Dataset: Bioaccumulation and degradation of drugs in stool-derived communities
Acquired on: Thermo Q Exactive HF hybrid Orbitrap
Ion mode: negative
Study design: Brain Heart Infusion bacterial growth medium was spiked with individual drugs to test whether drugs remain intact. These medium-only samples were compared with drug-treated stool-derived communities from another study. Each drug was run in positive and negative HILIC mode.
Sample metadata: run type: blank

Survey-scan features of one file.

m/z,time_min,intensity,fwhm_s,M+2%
212.8845,0.70,6.7e4,5,-
191.9278,0.70,6.0e4,12,-
267.8744,0.70,5.2e4,5,-
286.9960,0.70,5.0e4,16,-
195.9055,0.70,4.7e4,4,-
174.9258,0.70,3.5e4,6,-
267.8479,0.70,3.5e4,3,-
98.9383,0.70,3.4e4,9,-
162.9980,0.70,2.6e4,3,-
265.8774,0.70,1.7e5,6,-
163.9282,0.70,1.3e5,7,-
278.0680,0.70,5.5e4,6,-
240.8552,0.70,5.0e4,11,-
261.0779,0.70,4.0e4,7,-
366.8570,0.70,4.0e4,7,-
221.8423,0.70,3.5e4,4,-
202.9284,0.70,3.2e4,3,-
272.9996,0.70,2.7e4,2,-
119.0243,0.70,2.6e4,4,-
189.0401,0.71,1.5e5,3,-
248.8870,0.71,6.7e4,10,-
79.9564,0.71,4.2e4,12,-
312.1722,0.71,3.1e4,3,-
128.0612,0.71,2.4e4,3,-
140.9853,0.72,1.4e5,2,-
226.9783,0.72,7.9e4,4,-
171.9464,0.72,4.6e4,2,-
188.9487,0.72,1.5e5,2,-
157.0111,0.72,5.9e4,9,-
229.0095,0.72,5.1e4,8,-
158.8461,0.72,4.8e4,12,-
213.8793,0.72,3.4e4,1,-
362.9930,0.72,7.6e4,8,-
291.2002,0.73,1.9e5,10,-
346.0029,0.73,1.7e5,8,-
297.1530,0.73,6.6e4,6,-
386.9713,0.73,5.9e4,4,-
96.0082,0.73,5.3e4,11,-
269.0223,0.73,5.1e4,2,-
335.9741,0.74,2.0e5,8,-
